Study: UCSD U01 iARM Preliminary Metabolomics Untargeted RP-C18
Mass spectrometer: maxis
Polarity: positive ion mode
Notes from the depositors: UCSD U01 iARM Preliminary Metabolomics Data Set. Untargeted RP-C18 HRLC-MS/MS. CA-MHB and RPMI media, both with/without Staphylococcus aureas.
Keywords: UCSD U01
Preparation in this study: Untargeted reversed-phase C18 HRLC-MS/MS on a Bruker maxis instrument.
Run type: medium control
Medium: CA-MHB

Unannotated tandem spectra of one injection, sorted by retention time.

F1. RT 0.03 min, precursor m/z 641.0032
n	m/z	Abundance
1	231.9903	28
2	264.9262	23
3	295.9913	27
4	450.7872	23
5	486.8674	25
6	519.9831	23
7	576.9584	29
8	602.0220	100
9	603.0238	46
10	603.0603	24

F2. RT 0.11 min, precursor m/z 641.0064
n	m/z	Abundance
1	168.0050	17
2	280.1287	19
3	310.9291	15
4	361.8976	15
5	371.9646	18
6	383.0462	15
7	455.9808	19
8	562.0133	15
9	602.0233	100
10	635.7350	16

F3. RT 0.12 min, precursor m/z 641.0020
n	m/z	Abundance
1	364.9370	18
2	393.9899	17
3	475.9939	18
4	494.7772	19
5	518.0031	17
6	523.0051	26
7	562.0346	21
8	582.0247	17
9	585.8356	19
10	602.0176	100

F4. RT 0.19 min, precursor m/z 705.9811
n	m/z	Abundance
1	84.9156	21
2	244.9871	13
3	430.9870	16
4	510.9134	14
5	573.4782	15
6	578.7984	14
7	602.0220	67
8	631.7967	14
9	644.0041	100
10	705.9788	63

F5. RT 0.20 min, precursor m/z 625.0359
n	m/z	Abundance
1	289.9428	3
2	331.9529	3
3	393.9692	4
4	455.9871	4
5	475.9931	4
6	477.9872	6
7	540.0043	14
8	558.0160	6
9	622.0290	100
10	623.0311	33

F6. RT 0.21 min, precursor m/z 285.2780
n	m/z	Abundance
1	93.0479	11
2	93.8819	11
3	98.0116	11
4	110.0733	100
5	111.0718	10
6	140.0717	12
7	156.0824	12
8	159.0278	10
9	175.0972	12
10	219.0949	11

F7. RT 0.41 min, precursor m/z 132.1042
n	m/z	Abundance
1	77.0443	16
2	86.0661	15
3	86.1000	100
4	87.1019	11
5	102.0411	12
6	103.0568	8
7	132.1082	10

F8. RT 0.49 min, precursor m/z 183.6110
n	m/z	Abundance
1	81.0472	2
2	82.0552	2
3	83.0633	17
4	86.0980	3
5	93.0457	20
6	95.0609	2
7	110.0723	100
8	111.0743	7
9	116.0726	3
10	162.1038	2

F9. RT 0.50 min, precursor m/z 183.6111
n	m/z	Abundance
1	82.0531	4
2	83.0618	15
3	86.0981	4
4	91.0572	3
5	93.0460	21
6	94.0500	2
7	95.0613	3
8	110.0723	100
9	111.0748	9
10	116.0725	4

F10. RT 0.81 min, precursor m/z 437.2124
n	m/z	Abundance
1	86.0982	19
2	110.0721	70
3	111.0749	8
4	156.0766	100
5	157.0821	8
6	188.0703	23
7	189.0744	12
8	203.1040	9
9	231.1711	25
10	437.2135	25

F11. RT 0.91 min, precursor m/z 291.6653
n	m/z	Abundance
1	84.0467	27
2	84.0832	54
3	84.9596	24
4	120.0791	17
5	129.1019	100
6	139.0843	20
7	219.1598	18
8	240.1341	42
9	245.0844	18
10	263.0928	26

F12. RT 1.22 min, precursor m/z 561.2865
n	m/z	Abundance
1	186.1252	24
2	197.0929	25
3	214.1190	86
4	215.1366	16
5	244.0920	35
6	298.1147	100
7	299.1182	21
8	343.1609	54
9	344.1634	27
10	357.1752	16

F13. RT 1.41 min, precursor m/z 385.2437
n	m/z	Abundance
1	98.0607	27
2	145.0957	16
3	169.1350	21
4	183.1491	100
5	187.1062	19
6	189.1231	19
7	197.1279	41
8	211.1449	43
9	286.1757	50
10	385.2451	19

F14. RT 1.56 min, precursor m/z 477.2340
n	m/z	Abundance
1	150.0552	17
2	168.0676	20
3	214.0506	18
4	229.1546	88
5	235.0726	18
6	237.1183	34
7	249.0906	20
8	283.1047	100
9	317.1002	27
10	378.1267	52

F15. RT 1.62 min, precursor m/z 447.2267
n	m/z	Abundance
1	104.0533	15
2	116.0719	19
3	147.0761	23
4	166.0532	56
5	175.1089	14
6	185.0876	19
7	199.1093	52
8	211.1459	15
9	263.1068	100
10	264.1098	17

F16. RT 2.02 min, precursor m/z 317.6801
n	m/z	Abundance
1	86.0980	42
2	129.1022	57
3	136.0769	75
4	173.1282	59
5	227.1052	45
6	271.0929	37
7	281.0785	36
8	289.1053	66
9	299.0898	100
10	300.0943	37

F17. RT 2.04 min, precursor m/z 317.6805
n	m/z	Abundance
1	86.1000	39
2	129.1038	64
3	136.0770	42
4	173.1297	100
5	199.1762	32
6	244.1304	32
7	271.0940	32
8	281.0816	45
9	289.1067	35
10	299.0896	96

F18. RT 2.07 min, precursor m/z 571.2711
n	m/z	Abundance
1	185.0556	60
2	187.1079	100
3	188.1112	22
4	217.1323	21
5	258.1061	38
6	268.0931	60
7	269.0891	20
8	286.1036	35
9	339.1596	15
10	428.2152	20

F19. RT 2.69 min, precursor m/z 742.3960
n	m/z	Abundance
1	86.0989	12
2	171.1121	44
3	175.1082	32
4	215.1384	92
5	216.1442	10
6	288.1907	100
7	289.1955	23
8	455.2088	11
9	456.2142	10
10	499.1747	20

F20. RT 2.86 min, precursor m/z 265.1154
n	m/z	Abundance
1	103.0562	13
2	103.0739	12
3	105.0368	12
4	110.0625	14
5	120.0810	100
6	137.1106	14
7	144.0799	12
8	146.0671	16
9	168.0644	16
10	180.0852	12

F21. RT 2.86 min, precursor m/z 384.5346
n	m/z	Abundance
1	84.0478	29
2	110.0720	100
3	155.0952	56
4	183.1494	36
5	207.1253	29
6	209.0939	26
7	217.1202	29
8	237.1243	27
9	249.0984	35
10	266.1240	58

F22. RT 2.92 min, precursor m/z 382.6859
n	m/z	Abundance
1	84.0467	24
2	110.0723	100
3	155.0906	37
4	195.0787	22
5	208.1101	20
6	235.1165	20
7	248.1165	28
8	249.0966	27
9	252.1429	22
10	266.1243	46

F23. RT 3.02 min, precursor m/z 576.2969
n	m/z	Abundance
1	120.0805	50
2	155.0926	35
3	217.1219	100
4	229.1558	59
5	235.1167	35
6	266.1240	59
7	314.1695	87
8	331.1609	69
9	363.1741	67
10	428.2117	89

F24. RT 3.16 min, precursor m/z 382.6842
n	m/z	Abundance
1	110.0723	100
2	129.1006	16
3	155.0927	44
4	195.0775	18
5	235.1199	22
6	244.1657	31
7	249.0969	23
8	259.1339	16
9	266.1244	75
10	363.1739	26

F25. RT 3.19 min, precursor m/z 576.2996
n	m/z	Abundance
1	110.0723	24
2	217.1198	100
3	235.1198	47
4	245.1278	37
5	249.0990	24
6	266.1238	53
7	314.1705	85
8	331.1612	29
9	363.1795	52
10	428.2132	52

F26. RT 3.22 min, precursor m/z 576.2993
n	m/z	Abundance
1	110.0723	51
2	155.0941	37
3	217.1197	100
4	235.1187	60
5	245.1281	25
6	266.1254	28
7	314.1703	65
8	331.1594	25
9	363.1775	33
10	428.2117	44

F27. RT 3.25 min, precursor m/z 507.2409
n	m/z	Abundance
1	167.0836	22
2	169.0682	14
3	226.1177	14
4	244.1599	19
5	265.1158	100
6	265.1515	22
7	266.1144	14
8	297.1997	14
9	383.7001	14
10	407.2273	22

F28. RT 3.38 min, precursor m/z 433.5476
n	m/z	Abundance
1	110.0725	100
2	207.1218	49
3	217.1160	76
4	221.1040	92
5	233.1307	84
6	266.1219	54
7	278.1423	65
8	285.1006	87
9	310.1418	90
10	332.6513	49

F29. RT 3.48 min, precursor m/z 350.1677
n	m/z	Abundance
1	120.0453	11
2	120.0797	19
3	193.0954	11
4	205.0955	30
5	233.0897	18
6	251.1012	57
7	252.1017	27
8	311.9406	11
9	329.0845	12
10	350.1664	100

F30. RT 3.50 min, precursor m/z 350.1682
n	m/z	Abundance
1	86.0957	26
2	120.0809	100
3	143.1204	20
4	152.0289	17
5	209.0940	18
6	233.0857	18
7	249.0581	21
8	251.0981	50
9	285.0856	18
10	350.1685	33

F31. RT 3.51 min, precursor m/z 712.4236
n	m/z	Abundance
1	155.0835	10
2	215.1389	100
3	216.1416	15
4	268.1641	6
5	272.1602	26
6	273.1630	5
7	339.2359	5
8	367.2325	6
9	385.2436	48
10	386.2461	15

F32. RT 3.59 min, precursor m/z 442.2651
n	m/z	Abundance
1	127.0870	38
2	155.0816	100
3	169.1337	83
4	183.1492	43
5	197.1292	39
6	211.1456	59
7	233.1253	82
8	235.1186	36
9	251.1347	32
10	272.1601	39

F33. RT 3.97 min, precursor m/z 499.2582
n	m/z	Abundance
1	110.0723	28
2	191.0813	28
3	217.1177	99
4	244.1662	27
5	266.1245	31
6	314.1700	65
7	346.1507	58
8	363.1775	56
9	446.2127	32
10	474.2090	100

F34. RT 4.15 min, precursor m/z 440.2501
n	m/z	Abundance
1	86.0982	17
2	136.0762	20
3	142.1230	100
4	153.1387	20
5	169.1327	22
6	197.1263	18
7	215.1389	55
8	227.1398	20
9	244.1290	25
10	245.1297	32

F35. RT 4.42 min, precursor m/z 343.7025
n	m/z	Abundance
1	112.0884	32
2	127.0874	24
3	155.0824	19
4	157.1093	17
5	169.1083	76
6	186.1341	50
7	197.1034	47
8	214.1301	100
9	217.1330	22
10	229.1542	31

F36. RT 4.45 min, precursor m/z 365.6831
n	m/z	Abundance
1	120.0818	20
2	129.1025	18
3	130.0871	22
4	147.1138	40
5	167.0825	100
6	168.0844	14
7	217.1338	43
8	226.1544	16
9	244.1647	87
10	245.1273	16

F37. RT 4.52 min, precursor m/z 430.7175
n	m/z	Abundance
1	120.0815	49
2	155.0817	51
3	183.1489	40
4	217.1333	100
5	218.1369	20
6	230.1133	32
7	245.1286	20
8	252.1324	16
9	337.2216	23
10	359.2044	69

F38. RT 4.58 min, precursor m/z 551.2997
n	m/z	Abundance
1	86.0980	12
2	141.1033	13
3	155.1186	24
4	183.1133	16
5	200.1398	100
6	215.1392	28
7	228.1339	13
8	229.1551	72
9	326.2076	86
10	437.7350	23

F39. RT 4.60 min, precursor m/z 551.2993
n	m/z	Abundance
1	141.1027	10
2	155.1185	17
3	183.1131	15
4	200.1399	79
5	215.1392	20
6	228.1336	12
7	229.1550	80
8	326.2069	100
9	327.2085	12
10	437.7345	16

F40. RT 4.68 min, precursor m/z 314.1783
n	m/z	Abundance
1	120.0817	38
2	121.0836	5
3	127.0870	11
4	155.0827	17
5	217.1337	100
6	218.1359	24
7	229.1541	5
8	245.1288	38
9	246.1318	7
10	302.1492	8

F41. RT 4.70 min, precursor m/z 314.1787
n	m/z	Abundance
1	116.0715	11
2	120.0812	41
3	127.0878	11
4	155.0821	19
5	165.0762	10
6	166.0968	22
7	217.1333	100
8	218.1377	19
9	245.1286	27
10	246.1304	11

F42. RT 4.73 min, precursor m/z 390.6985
n	m/z	Abundance
1	143.1187	63
2	199.1085	39
3	217.1338	45
4	225.0986	40
5	227.1035	41
6	267.0971	89
7	285.1205	61
8	344.1801	54
9	366.1602	31
10	382.1749	100

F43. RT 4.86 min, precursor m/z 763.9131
n	m/z	Abundance
1	173.1288	31
2	215.1392	100
3	226.1181	38
4	316.1858	19
5	340.1609	47
6	425.2501	11
7	453.2442	25
8	653.3589	11
9	663.8535	22
10	664.3552	23

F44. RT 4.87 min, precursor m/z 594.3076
n	m/z	Abundance
1	136.0762	78
2	155.0822	56
3	183.1496	84
4	212.1021	67
5	217.1328	51
6	235.1432	71
7	300.1192	35
8	317.1443	100
9	337.2220	99
10	365.2159	65

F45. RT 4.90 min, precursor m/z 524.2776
n	m/z	Abundance
1	171.1493	100
2	199.1435	27
3	217.1337	34
4	245.1165	52
5	342.1799	28
6	376.6816	47
7	377.1832	21
8	425.2088	97
9	425.7092	41
10	508.2392	33

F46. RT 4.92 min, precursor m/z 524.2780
n	m/z	Abundance
1	120.0821	28
2	171.1491	100
3	199.1445	28
4	217.1339	37
5	245.1168	45
6	376.6823	52
7	377.1826	25
8	425.2102	80
9	425.7112	30
10	508.2403	26

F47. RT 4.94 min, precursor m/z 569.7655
n	m/z	Abundance
1	136.0758	35
2	394.1932	22
3	441.2139	57
4	441.7152	42
5	473.2727	20
6	525.2587	100
7	525.7603	60
8	526.2629	22
9	561.2498	23
10	569.7643	22

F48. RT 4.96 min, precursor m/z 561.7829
n	m/z	Abundance
1	136.0762	100
2	155.0829	14
3	183.1496	12
4	213.0861	11
5	217.1332	43
6	218.1359	10
7	230.1132	43
8	235.1437	38
9	245.1286	17
10	337.2219	15

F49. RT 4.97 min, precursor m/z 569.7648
n	m/z	Abundance
1	120.0808	42
2	136.0761	65
3	245.1282	39
4	441.2133	98
5	441.7111	54
6	473.2764	42
7	525.2578	100
8	525.7599	74
9	526.2640	62
10	561.2473	43

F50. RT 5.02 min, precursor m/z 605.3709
n	m/z	Abundance
1	116.0715	28
2	169.1333	21
3	183.1494	20
4	185.1656	14
5	217.1332	100
6	218.1371	32
7	245.1281	31
8	246.1304	12
9	340.1325	22
10	351.2022	12

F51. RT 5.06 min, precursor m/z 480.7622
n	m/z	Abundance
1	136.0764	100
2	155.0823	54
3	183.1496	80
4	197.1279	44
5	211.1440	68
6	217.1342	79
7	244.1280	66
8	245.1299	47
9	310.2112	49
10	399.2025	50

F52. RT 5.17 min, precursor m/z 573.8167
n	m/z	Abundance
1	171.1508	85
2	199.1097	26
3	199.1457	27
4	217.1346	32
5	245.1297	25
6	342.1833	25
7	426.2200	40
8	426.7211	24
9	474.7464	100
10	475.2474	58

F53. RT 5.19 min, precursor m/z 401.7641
n	m/z	Abundance
1	110.0727	49
2	166.0622	47
3	178.1349	27
4	183.1500	18
5	223.1558	42
6	229.1564	36
7	234.1246	34
8	251.1510	100
9	364.2351	40
10	376.1987	18

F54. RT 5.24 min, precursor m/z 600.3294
n	m/z	Abundance
1	136.0769	76
2	155.0831	66
3	183.1503	77
4	212.1045	67
5	217.1339	80
6	232.1297	54
7	235.1445	53
8	329.1818	83
9	337.2229	100
10	365.2183	54

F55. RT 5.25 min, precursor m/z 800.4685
n	m/z	Abundance
1	211.1441	19
2	229.1553	100
3	249.0992	37
4	362.1827	89
5	363.1854	18
6	439.2902	40
7	459.2361	26
8	475.2673	17
9	572.3207	47
10	800.4692	42

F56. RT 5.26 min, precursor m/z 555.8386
n	m/z	Abundance
1	86.0985	63
2	110.0728	58
3	136.0767	74
4	183.1130	52
5	183.1512	52
6	200.1399	100
7	211.1434	54
8	215.1411	75
9	229.1541	70
10	445.2546	40

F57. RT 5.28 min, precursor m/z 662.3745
n	m/z	Abundance
1	197.1291	10
2	209.0933	9
3	245.1143	100
4	246.1181	13
5	298.1772	14
6	342.1814	9
7	397.2448	15
8	455.2668	13
9	496.3126	17
10	583.3230	16

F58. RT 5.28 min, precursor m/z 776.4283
n	m/z	Abundance
1	183.1499	34
2	215.1391	79
3	229.1553	36
4	230.1141	26
5	244.1287	33
6	245.1149	100
7	325.1879	25
8	455.2617	23
9	530.2986	45
10	583.3239	45

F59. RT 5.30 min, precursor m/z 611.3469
n	m/z	Abundance
1	110.0717	14
2	169.1335	21
3	183.1483	17
4	197.1283	37
5	201.1242	16
6	212.1028	22
7	245.1134	100
8	296.1954	32
9	342.1811	18
10	583.3243	20

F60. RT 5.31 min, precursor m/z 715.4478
n	m/z	Abundance
1	164.0820	54
2	166.0620	22
3	211.1432	18
4	229.1543	100
5	249.1718	18
6	277.1646	56
7	279.1422	44
8	439.2909	29
9	489.2794	17
10	715.4468	36
